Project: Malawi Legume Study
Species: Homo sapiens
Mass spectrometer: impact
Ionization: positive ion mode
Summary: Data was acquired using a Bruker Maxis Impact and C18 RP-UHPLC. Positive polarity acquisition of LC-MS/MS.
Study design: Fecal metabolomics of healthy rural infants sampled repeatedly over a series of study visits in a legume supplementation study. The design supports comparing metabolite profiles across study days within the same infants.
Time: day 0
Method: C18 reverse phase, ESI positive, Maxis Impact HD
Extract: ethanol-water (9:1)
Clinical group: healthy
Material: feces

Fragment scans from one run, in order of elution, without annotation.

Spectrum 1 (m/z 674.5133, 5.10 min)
674.516 17
640.128 9
596.411 8
593.300 11
581.031 8
578.360 10
572.478 12
556.194 8
552.934 9
545.059 8
509.017 9
501.569 10
483.237 8
446.086 8
421.055 9
411.053 11
365.138 100
349.164 9
345.936 8
338.122 11
337.104 18
324.716 9
269.135 9
217.102 15
194.983 13
136.924 11
131.067 8
117.091 25

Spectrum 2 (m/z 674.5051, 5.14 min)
674.512 100
666.019 8
657.476 36
640.123 8
615.608 8
569.947 8
531.115 10
479.030 10
457.040 8
427.098 10
407.068 8
367.175 9
365.137 43
358.686 12
349.260 13
337.101 19
335.164 8
293.214 8
254.961 12
251.158 8
234.177 8
188.978 11
175.131 12
155.068 8
136.921 8
131.070 13
118.000 10
117.088 33

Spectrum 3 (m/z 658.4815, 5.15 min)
655.263 8
637.234 12
596.988 10
595.125 11
557.025 10
538.935 9
489.452 12
482.977 9
475.258 8
467.933 10
436.257 8
394.973 8
381.075 9
367.274 11
349.255 16
343.187 10
321.972 10
299.856 9
293.078 10
255.112 9
233.175 25
188.090 8
184.981 8
176.135 11
175.130 43
117.092 100
115.957 9
115.077 11

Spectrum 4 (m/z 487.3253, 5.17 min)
487.324 100
485.055 6
483.241 7
465.945 6
449.806 7
449.263 11
447.226 13
441.007 6
435.959 7
428.194 10
414.236 8
393.186 7
357.253 8
322.033 6
300.133 6
292.010 6
284.066 6
283.123 8
227.141 6
215.026 9
179.006 6
175.151 8
173.082 9
168.988 6
160.136 6
133.102 6
123.006 8
85.094 7

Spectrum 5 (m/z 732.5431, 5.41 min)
732.541 100
727.891 17
717.515 24
708.768 16
691.032 38
548.170 17
524.979 18
470.063 17
434.074 20
416.070 17
413.168 17
398.015 16
391.890 16
380.920 21
314.383 17
309.008 17
284.267 21
278.057 16
201.000 15
193.152 17
175.134 17
168.076 20
149.024 19
118.094 15
117.094 25
117.079 21
115.075 17
101.061 19

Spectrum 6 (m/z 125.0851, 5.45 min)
108.041 42
107.056 30
102.971 36
85.079 22
84.958 100

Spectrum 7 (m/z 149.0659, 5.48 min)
132.004 13
129.026 13
128.019 12
123.066 13
105.033 100

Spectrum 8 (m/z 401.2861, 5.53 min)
401.285 100
399.442 6
399.311 44
388.002 7
384.339 6
384.064 7
383.267 7
371.085 8
366.989 8
356.999 7
341.116 8
316.974 8
311.260 6
268.063 9
244.168 6
235.171 6
228.134 6
227.128 5
221.129 7
199.154 8
169.032 6
163.073 8
159.008 8
154.940 6
134.972 5
133.057 11
127.076 6
104.036 6

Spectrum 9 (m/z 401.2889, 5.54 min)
401.287 100
399.310 25
398.008 4
391.025 6
384.310 7
382.243 5
382.003 5
376.992 7
368.002 4
361.180 4
358.403 8
352.139 5
346.993 5
311.250 6
307.152 4
303.937 3
291.243 5
259.117 4
242.900 4
181.087 5
178.011 4
152.032 4
137.024 5
133.063 7
132.041 4
115.960 7
110.073 7
101.062 4

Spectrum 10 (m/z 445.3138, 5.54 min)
445.316 100
443.335 10
443.112 13
425.003 8
416.982 5
402.992 7
391.298 5
386.078 6
384.057 7
347.058 7
339.233 6
315.834 4
315.167 5
315.076 4
304.240 6
282.951 6
270.179 7
253.078 7
219.036 6
216.035 6
165.092 4
149.131 5
140.063 5

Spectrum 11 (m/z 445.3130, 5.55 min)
445.314 100
443.341 15
438.915 5
434.018 5
417.076 6
401.495 7
393.312 4
386.993 4
361.188 6
361.045 6
342.209 5
341.186 4
337.100 4
316.104 9
270.898 5
216.099 8
215.017 7
206.037 6
186.988 6
179.140 4
149.056 5
140.026 9
133.098 7
132.102 6

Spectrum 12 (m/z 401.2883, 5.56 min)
401.291 100
399.310 30
399.103 10
399.064 10
390.990 11
382.247 8
379.016 13
377.000 11
373.222 7
365.052 10
355.194 7
349.875 7
349.103 8
346.143 8
334.967 7
313.937 7
275.153 10
268.232 9
263.127 9
253.074 7
213.092 7
207.083 11
205.081 9
191.063 12
159.014 13
147.118 9
116.001 8
85.029 16
